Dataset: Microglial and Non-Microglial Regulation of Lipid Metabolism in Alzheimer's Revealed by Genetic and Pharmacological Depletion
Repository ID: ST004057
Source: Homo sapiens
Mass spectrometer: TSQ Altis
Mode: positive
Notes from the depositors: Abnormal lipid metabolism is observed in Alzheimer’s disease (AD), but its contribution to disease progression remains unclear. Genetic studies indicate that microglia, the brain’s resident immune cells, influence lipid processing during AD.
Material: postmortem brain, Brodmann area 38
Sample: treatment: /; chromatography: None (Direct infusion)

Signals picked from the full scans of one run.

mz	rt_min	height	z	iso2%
663.0	0.06	7.3e4	-	-
791.6	0.06	7.0e4	-	-
551.7	0.06	6.1e4	-	-
643.3	0.07	9.0e4	-	-
636.5	0.07	6.7e4	-	-
564.6	0.07	4.4e4	-	-
598.2	0.09	1.7e5	-	-
759.3	0.09	7.9e4	-	-
709.6	0.09	7.8e4	-	-
712.7	0.09	5.8e4	-	-
659.5	0.09	5.5e4	-	-
669.0	0.10	1.2e5	-	-
616.6	0.11	8.1e4	-	-
527.9	0.11	6.8e4	-	-
484.0	0.11	5.6e4	-	-
690.9	0.11	5.0e4	-	-
791.2	0.11	4.9e4	-	-
583.6	0.12	3.1e5	-	-
485.8	0.12	6.3e4	-	-
635.0	0.14	1.9e5	-	-
512.9	0.14	8.5e4	-	-
661.1	0.14	7.3e4	-	-
666.7	0.14	6.5e4	-	-
844.8	0.14	6.3e4	-	-
726.0	0.14	5.0e4	-	-
624.9	0.15	1.2e5	-	-
617.8	0.15	8.7e4	-	-
493.7	0.15	5.9e4	-	-
516.6	0.16	1.9e5	-	-
648.7	0.16	8.8e4	-	-
622.5	0.16	8.1e4	-	-
665.1	0.16	6.3e4	-	-
801.0	0.16	4.3e4	-	-
827.8	0.16	4.1e4	-	-
533.7	0.17	1.7e5	-	-
641.6	0.17	8.6e4	-	-
848.8	0.17	7.3e4	-	-
729.0	0.17	5.3e4	-	-
742.1	0.17	4.7e4	-	-
522.8	0.19	6.4e4	-	-
488.3	0.20	5.0e5	-	-
799.1	0.20	6.3e4	-	-
748.1	0.20	4.3e4	-	-
523.8	0.21	8.6e4	-	-
792.3	0.21	6.3e4	-	-
643.8	0.21	5.5e4	-	-
494.5	0.22	8.8e4	-	-
752.9	0.22	5.0e4	-	-
689.9	0.22	3.5e4	-	-
825.7	0.23	6.6e4	-	-
597.4	0.25	9.6e4	-	-
485.5	0.25	5.4e4	-	-
751.7	0.28	7.7e4	-	-
